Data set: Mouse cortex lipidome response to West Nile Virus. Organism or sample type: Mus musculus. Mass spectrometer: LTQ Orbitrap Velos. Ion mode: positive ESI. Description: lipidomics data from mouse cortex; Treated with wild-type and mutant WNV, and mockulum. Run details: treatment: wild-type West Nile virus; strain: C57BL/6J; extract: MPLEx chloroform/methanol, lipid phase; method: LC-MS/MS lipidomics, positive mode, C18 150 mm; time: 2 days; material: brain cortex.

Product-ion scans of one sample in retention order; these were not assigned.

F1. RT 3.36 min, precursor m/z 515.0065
186.9951:100
268.9983:54
104.9923:37

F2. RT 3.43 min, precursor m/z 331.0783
252.9462:100
313.1776:60
255.0445:48
299.0609:27
271.1625:20
176.8945:19
270.2679:17
287.2341:15
225.1339:13
205.0390:10
314.0161:9
215.1125:9
249.1765:8
273.1995:8
286.2036:8
175.1201:7
302.1848:6
239.2015:6

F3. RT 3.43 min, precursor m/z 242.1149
218.9758:100
242.1120:74
130.0700:66
102.1104:49
106.8642:48

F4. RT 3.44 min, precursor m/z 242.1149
224.0691:100
225.1741:86
210.1227:52
197.1599:25
183.1111:15
196.1426:14
124.0662:12
212.2602:10
178.0161:10
201.0353:9
215.2199:8
86.0772:8
161.1910:7
125.1229:5
228.0936:4

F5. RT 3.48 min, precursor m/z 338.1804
275.0448:100
321.2434:81
293.0884:75
320.0843:47
233.0481:29
303.3438:23
136.1045:23
338.1761:20
267.2779:12
221.0585:11
181.0228:7
159.1751:6
277.9664:6
294.2406:5
247.9386:5
207.2486:5
305.9558:5
271.7019:4

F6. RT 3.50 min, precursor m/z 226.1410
209.1231:100
208.1475:69
194.0788:60
167.0000:7
180.0948:4
198.0190:4

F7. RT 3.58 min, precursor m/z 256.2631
238.2277:100
239.1795:72
211.1042:15
102.1302:15
193.1546:12
207.0934:11
200.0748:10
212.1540:10
221.1064:10
145.9402:9
144.1079:7
170.1872:7
199.0889:7
196.2157:6
159.0708:5
113.1132:5
224.1974:5
195.1323:4

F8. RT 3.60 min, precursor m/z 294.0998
136.0367:100
277.1950:17
276.3353:16
294.1038:13
249.1510:5
231.8218:5

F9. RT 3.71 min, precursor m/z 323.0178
305.1047:100
210.9277:61
212.8697:29
208.9497:29
260.0520:24
306.0945:22
225.2791:19
221.1285:15
98.9473:14
291.0896:14
264.8862:14
197.1686:13
235.1891:12
278.0464:11
182.9303:10
281.3516:10
165.1783:9
189.0933:9

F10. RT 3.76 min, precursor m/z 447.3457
289.0315:100
141.0594:76
307.1186:43
430.2354:38
431.1498:34
429.1420:13
149.0593:6
402.2164:6
415.2832:5
325.0101:5
403.2914:4
343.1497:4

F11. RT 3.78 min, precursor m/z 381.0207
363.2006:100
323.1898:35
349.1783:25
364.1133:19
337.2223:8
346.3279:7
231.0945:6
309.2708:5
245.9471:5
249.1095:4

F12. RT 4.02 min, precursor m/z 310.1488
293.0850:100
292.2188:52
247.1517:33
275.1736:27
265.1053:18
170.1598:10
223.1542:9
257.1148:6
278.1862:6
266.1324:6
233.0909:4
246.1849:4

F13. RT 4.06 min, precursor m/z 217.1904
172.2007:100
199.0780:34
173.0789:23
155.0610:17
87.0874:13
199.9879:8
157.0542:7
189.0974:5

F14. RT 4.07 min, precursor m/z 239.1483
222.0675:100
195.0565:76
179.0253:35
205.0409:35
177.0462:22
223.0514:21
125.0149:20
194.0727:16
179.0615:11
166.0418:7
204.0571:6
167.0251:5
138.9937:4

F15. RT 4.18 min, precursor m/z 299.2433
267.1728:100
139.0746:58
281.1877:56
282.2061:55
265.1801:49
153.0902:46
236.2017:43
95.0854:39
214.0057:36
239.1076:30
239.1768:30
219.1752:28
133.1018:27
288.1251:27
103.9387:25
264.1974:24
152.1106:23
156.1558:23

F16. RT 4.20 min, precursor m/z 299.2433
282.1688:100
241.1282:63
281.1039:59
199.0931:35
267.2606:20
263.1086:10
239.0951:10
235.1819:8
256.1903:8
254.0815:8
215.1459:7
270.8562:6
159.1421:6
226.1794:5
208.1019:4

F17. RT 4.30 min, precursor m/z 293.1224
275.2013:100
193.1435:76
276.1164:38
137.0193:30
257.1715:10
206.1822:10
261.0371:7
248.9731:7
202.0515:5
235.1006:5
123.0427:5
233.1050:5
195.1342:5
258.2797:5
250.0868:5
234.1018:4
190.8789:4
177.1935:4

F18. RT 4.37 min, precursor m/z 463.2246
445.3532:100
446.2511:60
400.2532:20
405.2437:17
352.2061:15
378.0961:11
399.3065:10
444.5366:8
254.0912:7
269.1025:6
418.8121:6
419.8154:6
430.3603:5
223.0295:5
334.1482:5
240.1115:5
437.5089:5
373.0986:4

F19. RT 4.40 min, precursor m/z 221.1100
203.1193:100
175.1457:72
204.2423:57
161.1307:36
193.1400:25
194.8665:16
153.1131:13
131.0647:10
185.1457:9
89.9853:6
87.1081:4
136.1702:4

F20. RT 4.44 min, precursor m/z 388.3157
330.1776:100
370.1674:34
325.0511:28
343.0625:24
371.1014:23
352.2505:17
221.0915:17
356.1318:15
312.2178:14
307.2228:10
344.0608:6
359.4054:5
239.1071:5
350.2156:4

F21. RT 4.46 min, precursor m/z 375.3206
172.1139:100
294.2637:59
312.3442:54
357.2853:32
307.1198:14
212.1829:14
234.1592:11
339.3571:10
321.2176:9
257.1367:9
330.1970:8
358.2221:6
235.1599:5
216.1860:5
276.3064:4

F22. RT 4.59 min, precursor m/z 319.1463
301.2646:100
302.1818:20
208.8293:15
287.1307:11
221.0575:8
195.1428:7
102.0422:7
274.1259:7
222.1374:7
203.1777:5
300.1987:5
236.1332:5
204.1837:5
234.2487:4
273.0785:4
275.2033:4

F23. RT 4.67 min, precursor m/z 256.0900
238.0052:100
210.9718:26
237.0565:21
224.9554:17
206.9986:12
238.9888:9
197.0779:6
224.0127:6
220.0598:5

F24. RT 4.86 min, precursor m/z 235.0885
217.1185:100
189.1358:51
151.0403:19
218.1165:14
207.0736:12
179.1163:11
199.2103:10
118.9507:10
175.0546:10
203.1172:9
163.2099:6
121.0929:6
109.1108:6
149.0713:6
187.0925:5
147.1222:4
171.1505:4

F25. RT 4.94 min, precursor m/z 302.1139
231.0630:100
284.1650:42
263.8147:32

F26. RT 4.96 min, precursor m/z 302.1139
285.1818:100
284.1934:98
230.1599:30
242.1677:28
257.1808:21
186.2121:20
225.1479:19
266.0350:16
274.2466:15
256.0970:14
231.0789:14
163.1003:13
271.8495:12
267.1841:12
151.1905:11
202.1054:9
229.1998:8
276.8930:8

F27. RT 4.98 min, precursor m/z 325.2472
290.2173:100
307.1936:91
308.1768:73
272.1344:18
273.1061:17
291.1187:12
255.1840:11
280.2155:7
262.2242:6
295.1163:6
289.2870:5

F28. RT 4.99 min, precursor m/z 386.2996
350.2287:100
221.1100:39
368.3369:32
97.0649:16
109.0641:15
128.9537:14
261.1036:13
120.8324:13
251.9024:13
199.0097:12
161.9857:12
368.1738:11
297.0326:11
91.9864:11

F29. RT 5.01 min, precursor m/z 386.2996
368.1865:100
341.0854:70
350.2986:70
328.2684:27
323.1989:23
386.3031:22
351.3065:15
369.2126:14
300.9585:11
354.3733:11
310.2001:10
213.2188:8
236.1662:8
376.8525:7
249.9181:6
327.1321:6
273.1502:6
267.1774:6

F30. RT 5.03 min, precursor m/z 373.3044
233.0835:100
204.0570:25
171.1488:12
290.0937:11
151.0746:8
357.1721:8
187.0960:6
202.0411:6
154.1225:5
168.0807:4

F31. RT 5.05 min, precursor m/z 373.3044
328.1996:100
310.2788:37
355.3730:26
356.2408:24
233.1422:23
292.2127:15
290.1257:13
187.0509:9
288.0070:7
158.1635:7
228.1058:6
337.2477:6
327.3422:6
273.2829:6
314.9269:6
329.1320:5
357.2310:5
210.1699:5

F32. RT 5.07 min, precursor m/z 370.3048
325.1548:100
352.2367:96
353.2097:69
328.1047:35
307.2191:29
284.9872:23
310.1718:17
312.3403:13
294.2092:11
282.1566:10
335.2571:10
338.3497:10
289.1141:9
224.1547:8
210.2637:8
281.1520:8
317.2002:7
285.8394:6

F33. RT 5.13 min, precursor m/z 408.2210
390.1847:100
363.2754:31
391.1648:25
345.1033:10
249.2385:6

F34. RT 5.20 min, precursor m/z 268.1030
135.9845:100
250.1851:31
251.1414:21

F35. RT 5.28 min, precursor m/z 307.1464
289.1350:100
290.2561:62
247.0874:7
249.1083:6

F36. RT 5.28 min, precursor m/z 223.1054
223.1053:100
164.9573:34
182.9679:2
177.0464:2
206.1540:1
106.9044:1

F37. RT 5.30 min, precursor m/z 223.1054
205.1504:100
206.1369:78
177.1487:36
207.1026:24
179.0211:22
163.0954:15
111.0645:9
137.0054:7
165.1234:7
153.1342:6
109.0431:6
149.0763:5

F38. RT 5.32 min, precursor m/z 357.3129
245.1635:100
294.2763:85
339.2214:60
114.9594:36
297.1068:31
325.2293:28
340.2491:27
276.2780:26
132.9365:21
227.1814:18
312.1819:15
113.0972:9
292.2677:7
324.2555:7
311.2748:6
313.1111:6
257.0753:5
321.2093:5

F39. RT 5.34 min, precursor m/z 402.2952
339.1440:100
357.1741:95
384.2726:27
344.1990:19
385.2256:12
304.0839:9
233.1452:8
321.2054:8
366.2416:7
303.1599:6
185.0798:5
297.2019:5
292.2295:5

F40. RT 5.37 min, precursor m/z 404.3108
276.1297:100
386.1281:60
341.1583:52
359.1794:48
185.1121:42
294.2517:35
246.9837:32
387.2108:20
228.1170:19
323.2081:13
360.2818:10
212.1469:9
346.2133:9
241.1470:7
232.9842:7
262.9471:6
172.1007:5
259.1658:5

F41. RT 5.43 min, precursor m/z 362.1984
279.0697:100
345.1277:79
344.3126:12
206.0500:10
157.1425:5
159.1376:5
299.2525:4

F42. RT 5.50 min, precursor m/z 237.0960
195.0844:100
219.1861:92
208.1668:25
209.0750:9
181.0468:9
96.1224:8
177.0844:8
135.1062:6
179.1150:5
163.1776:5

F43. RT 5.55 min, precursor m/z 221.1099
203.1717:100
175.1421:58
193.0235:42
204.2327:18
185.1606:18
160.9216:16
147.0470:12
151.1023:8
118.0342:8
85.0267:7
165.1210:6
193.9899:5

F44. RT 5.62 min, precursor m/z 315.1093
297.2379:100
243.1194:98
270.9726:14
283.1181:14
279.2979:13
255.0845:12
143.0929:8
215.2154:7
171.1530:7
225.1878:7
187.0954:6
172.2114:6
173.1413:6
203.0340:6
205.2482:5
287.0350:5
117.1135:5
285.2725:4

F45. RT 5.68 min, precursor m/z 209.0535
181.0015:100
126.9248:33
190.9911:11
179.9937:8
166.9687:7
165.0363:5
140.9949:5

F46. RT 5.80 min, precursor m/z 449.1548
431.2082:100
393.1072:54
432.2757:35
391.1798:31
417.2398:22
414.2649:17
413.2375:14
223.8961:10
405.3155:9
364.0835:8
371.3326:7
440.9622:7
249.1450:7
363.2793:6
308.1362:6
334.2516:5
395.2936:5
404.4249:5

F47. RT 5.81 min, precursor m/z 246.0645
229.1422:100
246.0607:71
200.0889:18
161.9477:15
147.0870:15
213.1208:14
203.1405:14
214.0983:10
189.1322:10
218.1049:9
230.2037:7
170.9793:7
187.0988:6
186.0892:6
197.1067:6
210.8498:6
121.0086:5
124.1615:4

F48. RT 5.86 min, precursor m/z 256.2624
238.1376:100
224.1881:41
225.0590:34
210.9854:29
239.0768:25
186.1107:19
210.1715:17
209.0485:15
221.0722:13
173.1674:13
220.2180:12
84.0486:11
99.0883:10
180.9893:9
193.1663:8
192.1930:7
207.1804:5
179.1423:5

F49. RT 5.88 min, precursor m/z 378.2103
361.1520:100
295.0848:97
360.1720:23
251.0547:21
294.1456:16
249.0731:10
208.0149:9
171.0591:8
173.0864:8

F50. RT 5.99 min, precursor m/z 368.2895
194.1144:100
224.1250:49
101.0595:30
350.2282:24
128.9531:24
327.0759:21
261.0656:21
254.1344:19
188.1059:16
266.8785:15
180.8946:14
316.2359:13
164.9288:11
309.9569:11
180.0994:11
224.0816:11
100.0421:10
124.9155:9

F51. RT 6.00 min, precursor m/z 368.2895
351.1961:100
350.2237:22
224.1721:21
268.1665:18
323.1740:18
194.0910:18
333.2753:7
292.2938:6
310.1483:5
305.1433:5

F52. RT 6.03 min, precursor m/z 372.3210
327.1111:100
260.1166:76
354.3062:65
296.3283:64
356.0726:46
259.1770:35
355.2358:33
309.2138:26
221.0613:23
314.2328:22
334.2947:22
340.1842:16
295.2653:16
242.1871:14
129.0577:14
147.1162:14
277.1964:9
269.0721:8

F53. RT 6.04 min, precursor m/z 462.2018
128.9532:100
123.0556:38
209.0473:26
340.3245:23
276.0098:22
254.9790:22
106.0119:19
440.4867:19
188.1050:19
260.2753:19
346.8648:18

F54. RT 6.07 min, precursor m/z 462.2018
445.2191:100
444.2188:75
404.0815:42
377.0102:16
399.2501:16
418.2973:14
417.3706:13
224.1102:11
427.4542:11
400.2593:9
443.4332:9
420.8038:8
430.2157:6
317.1759:6
424.2637:5
238.2246:5
339.1715:5
321.2011:5

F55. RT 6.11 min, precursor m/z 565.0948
342.0194:100
340.0234:51
505.0753:38

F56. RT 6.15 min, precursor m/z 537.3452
520.1148:100
504.0129:36
224.0042:29
519.4351:29
474.2847:22
281.0324:14
282.0110:13
521.1232:11
296.1698:11
479.3165:11
226.0618:9
528.7614:7
314.2198:5
294.2572:5
504.9526:5
312.2679:4

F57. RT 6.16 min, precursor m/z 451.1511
395.0954:100
331.1295:70
387.1920:44
433.1522:37
339.0273:35
377.0905:30
394.0884:19
338.0251:14
262.9962:8
165.0304:8
321.0258:7
337.0183:7
175.0148:7
231.0772:5
433.2276:5

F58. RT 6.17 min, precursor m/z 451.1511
395.0985:100
433.2181:31
387.1965:23
394.0944:21
393.2375:6

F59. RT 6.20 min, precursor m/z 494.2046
393.0854:100
449.1489:12
337.0199:12
164.9179:5
314.0684:5
111.1310:5
281.7625:5
178.9620:5
432.3749:5
180.9370:5

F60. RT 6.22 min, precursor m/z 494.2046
449.0963:100
476.3173:18
475.4068:8
431.2361:6
485.8177:6
462.2698:5
450.2777:5
393.3049:4

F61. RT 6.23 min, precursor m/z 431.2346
320.8743:100
318.8598:55
221.0902:20
413.1324:13
208.9075:9
210.8351:6

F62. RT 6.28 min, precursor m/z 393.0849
337.0059:100
375.1697:56
376.2364:14
374.3488:6
338.0450:6

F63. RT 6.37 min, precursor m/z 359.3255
296.2622:100
341.1893:93
331.0028:88
342.2752:79
185.0883:63
294.2377:56
210.1922:44
311.2511:35
293.2904:21
278.2062:20
211.1110:16
312.2266:15
324.2918:11
314.1248:9
330.1474:9
271.1960:7
276.3186:7
168.1114:6

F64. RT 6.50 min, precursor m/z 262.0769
177.9738:100
244.1288:21
243.2252:16
245.1906:13
164.1604:6
163.0338:4

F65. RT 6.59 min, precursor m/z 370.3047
334.2346:100
328.0806:34
195.0357:26
137.0455:8
316.2286:7
116.9676:7
328.1989:5
155.9057:5
313.3660:5
175.1814:5

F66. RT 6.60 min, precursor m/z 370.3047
334.2587:100
352.1607:34
353.1807:24
325.3520:17
294.2889:11
335.2080:10
328.1200:8
354.1010:7
324.1527:6
252.2086:6
310.1155:6
281.1061:5
307.1611:5
221.0352:5
289.2321:5
312.1579:4
311.2878:4
306.2484:4

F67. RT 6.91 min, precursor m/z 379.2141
362.1996:100
296.1250:66
295.0684:21
361.1991:18
347.2581:7
173.1593:6
209.0723:6
207.9643:4
345.1076:4

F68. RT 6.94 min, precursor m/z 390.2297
373.1824:100
307.2011:61
372.2115:26
345.1431:11
263.1385:10
185.1900:10
187.1501:7
211.0256:7
168.2096:5
358.1163:4
206.1213:4
249.0739:4

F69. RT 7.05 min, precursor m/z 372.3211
327.1074:100
309.1877:52
260.2454:44
354.2087:26
356.0685:26
259.1900:18
355.1660:14
221.0614:13
128.9927:13
336.2976:12
147.0688:10
242.0999:9
334.2651:8
241.2166:8
291.2290:6
340.3134:6
294.2858:5
299.1924:4

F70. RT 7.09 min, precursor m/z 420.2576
375.1804:100
215.0832:75
402.1671:16
403.1936:13
357.1757:12
343.0948:11

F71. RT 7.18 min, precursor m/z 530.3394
221.0226:100
513.3244:15
512.3743:12
485.3337:6
521.6237:6
467.3220:5
292.2610:5
294.2674:4
222.1207:4

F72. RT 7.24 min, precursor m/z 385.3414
367.2451:100
312.2746:18
340.1729:17
294.2578:16
241.1214:10
325.2093:10
368.1819:10
353.3121:7
255.1509:6
349.0807:5
301.9131:5
341.1910:4

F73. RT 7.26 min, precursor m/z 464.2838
446.2201:100
419.2702:47
447.3106:39
334.2297:22
401.2379:19
432.2738:11
406.4354:11
429.3087:9
113.0234:9
123.1234:8
428.1461:8
414.1458:7
433.1588:7
390.2934:6
171.1691:6
210.1368:5
99.0991:5
127.1163:5

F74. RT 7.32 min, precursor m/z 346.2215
301.1329:100
113.0453:88
328.2859:29
329.2639:15
200.2309:9
